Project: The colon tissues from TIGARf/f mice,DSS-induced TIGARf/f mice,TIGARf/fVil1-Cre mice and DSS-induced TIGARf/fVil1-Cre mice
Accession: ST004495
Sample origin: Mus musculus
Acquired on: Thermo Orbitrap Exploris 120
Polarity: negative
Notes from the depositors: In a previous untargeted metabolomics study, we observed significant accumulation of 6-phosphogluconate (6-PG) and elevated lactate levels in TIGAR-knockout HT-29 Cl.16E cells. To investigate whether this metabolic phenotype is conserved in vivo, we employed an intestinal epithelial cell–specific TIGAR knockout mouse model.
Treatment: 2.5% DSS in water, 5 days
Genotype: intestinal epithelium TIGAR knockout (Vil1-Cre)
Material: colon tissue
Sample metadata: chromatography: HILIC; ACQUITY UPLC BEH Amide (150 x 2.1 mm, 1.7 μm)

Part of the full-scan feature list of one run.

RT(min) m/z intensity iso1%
12.53 73.0295 4.9e5 -
12.53 374.8940 3.8e5 -
12.53 293.8910 3.5e5 -
12.53 155.9470 2.0e5 -
12.54 178.9838 3.2e5 -
12.54 502.8500 3.0e5 -
12.54 332.8840 1.7e5 -
12.54 119.9470 2.8e5 -
12.55 196.9943 1.1e6 -
12.55 392.8503 1.8e5 -
12.55 176.9837 1.7e5 -
12.55 434.8609 1.8e5 -
12.56 338.9635 5.1e5 -
12.56 117.9287 3.5e5 -
12.56 398.9306 2.2e5 -
12.56 334.9385 5.0e5 -
12.57 254.9066 4.9e5 -
12.57 73.0295 4.7e5 -
12.57 314.8734 2.4e5 -
12.57 294.8880 2.1e5 -
12.57 278.9432 1.9e5 -
12.57 274.9716 1.7e5 -
12.58 206.1631 2.2e5 -
12.58 299.0080 4.0e5 -
12.66 117.9287 4.0e5 -
12.66 119.0170 1.5e6 -
12.67 155.0018 2.0e5 -
12.68 76.9700 6.4e5 -
12.71 120.0316 3.4e5 -
12.73 312.1720 2.9e5 -
12.73 119.0170 1.3e6 -
12.74 379.2961 2.4e5 27
12.74 78.9189 2.2e5 -
12.74 80.9168 2.4e5 -
12.74 250.1530 1.6e5 -
12.76 76.9700 5.3e5 -
12.77 119.0170 1.4e6 -
12.79 119.0170 1.3e6 -
12.79 117.9287 4.0e5 11
12.79 227.2017 3.9e5 -
12.79 171.1391 1.9e5 -
12.80 93.0094 2.0e5 -
12.81 256.2363 6.5e5 -
12.82 399.2173 1.7e5 30
12.83 337.2056 2.1e5 -
12.83 241.2173 1.8e5 -
12.85 340.2022 5.3e5 -
12.85 157.1234 4.5e5 -
12.85 199.1703 2.9e5 -
12.85 381.2308 2.0e5 -
12.86 119.0170 1.3e6 -
12.86 80.9168 2.7e5 -
12.86 117.9287 4.1e5 -
12.86 284.2676 3.2e5 -
12.86 201.0201 1.8e5 -
12.88 78.9189 2.4e5 -
12.88 450.3334 1.7e5 -
12.89 76.9700 4.6e5 -
12.89 276.0296 2.6e5 -
12.91 76.9700 4.7e5 -
12.91 101.0608 3.8e5 -
12.92 309.1741 2.8e5 -
12.95 253.1445 6.3e5 -
12.95 435.3589 4.0e5 -
12.95 407.3275 3.0e5 -
12.95 236.1054 1.9e5 -
12.96 205.1598 1.4e6 -
12.96 239.1280 1.6e5 -
12.97 143.1078 1.2e6 -
12.97 257.1395 2.0e5 -
12.98 117.9287 4.2e5 -
13.00 281.2486 2.1e5 -
13.02 269.1396 2.3e5 -
13.02 337.3113 2.1e5 -
13.04 255.1238 2.0e5 -
13.04 353.1995 2.0e5 -
13.04 115.0765 1.7e5 -
13.06 117.9287 4.1e5 10
13.07 120.0316 3.5e5 -
13.07 93.0207 2.2e5 -
13.09 117.9287 3.8e5 -
13.11 117.9287 4.2e5 -
13.11 242.1762 2.0e5 -
13.14 117.9287 4.3e5 -
13.14 166.0622 1.9e5 -
13.16 101.0608 3.4e5 -
13.17 111.0200 2.2e5 -
13.17 164.0214 1.6e5 -
13.18 155.0325 1.9e5 -
13.19 78.9189 2.2e5 -
13.21 124.0016 4.4e5 -
13.21 186.1136 2.6e5 -
13.22 336.9098 7.4e5 16
13.22 276.9429 3.5e5 -
13.22 360.9454 2.8e5 -
13.22 358.8910 2.3e5 19
13.22 456.8427 1.6e5 32
13.22 396.8760 2.6e5 24
13.23 314.9279 7.3e5 -
13.23 117.9287 5.0e5 -
13.23 358.9455 5.6e5 12
13.23 418.9126 2.6e5 20
13.23 396.9306 1.6e5 21
13.24 254.9610 2.0e5 -
13.24 414.8865 1.7e5 -
13.25 440.9487 2.5e5 19
13.34 198.9043 2.5e5 -
13.34 101.0608 2.4e5 -
13.36 244.8972 3.7e5 8
13.44 73.0295 3.9e5 -
13.46 124.0024 2.6e5 -
13.51 120.0316 3.5e5 -
13.54 73.0295 4.0e5 -
13.55 119.9470 3.4e5 -
13.59 73.0295 3.5e5 -
13.67 116.9725 3.0e5 -
13.67 120.0316 3.4e5 -
13.70 124.0016 2.6e5 -
13.76 120.0315 3.0e5 -
13.77 73.0295 3.7e5 -
13.80 119.9470 3.7e5 -
13.80 120.0316 3.3e5 -
13.80 116.9725 3.0e5 -
13.87 119.9470 3.9e5 -
13.88 73.0295 3.6e5 -
13.90 116.9725 3.0e5 -
13.94 120.0316 3.4e5 -
13.95 124.0016 2.5e5 -
14.01 119.0170 5.2e5 -
14.02 116.9725 3.0e5 -
14.05 73.0295 3.5e5 -
14.06 116.9725 3.1e5 -
14.10 73.0295 3.4e5 -
14.19 119.0170 4.9e5 -
14.20 120.0316 3.4e5 -
14.24 116.9725 3.3e5 -
14.29 116.9725 3.1e5 -
14.30 120.0316 3.2e5 -
14.35 120.0316 3.3e5 -
14.37 120.0316 3.1e5 -
14.47 116.9725 3.3e5 -
14.50 120.0316 3.2e5 -
14.51 119.9470 3.9e5 -
14.54 119.0170 4.7e5 -
14.56 116.9725 3.1e5 -
14.58 120.0316 3.4e5 -
14.58 73.0295 3.3e5 -
14.59 119.9470 3.8e5 -
14.61 119.0170 4.6e5 -
14.62 114.9341 3.1e5 -
14.62 134.8947 2.3e5 -
14.68 120.0316 3.3e5 -
14.72 119.0170 4.6e5 -
14.73 120.0316 3.4e5 -
14.75 201.9430 2.0e5 -
14.76 119.9470 4.1e5 -
14.76 119.0170 4.4e5 -
14.78 120.0316 3.3e5 -
14.79 119.0170 4.4e5 -
14.83 119.0170 4.3e5 -
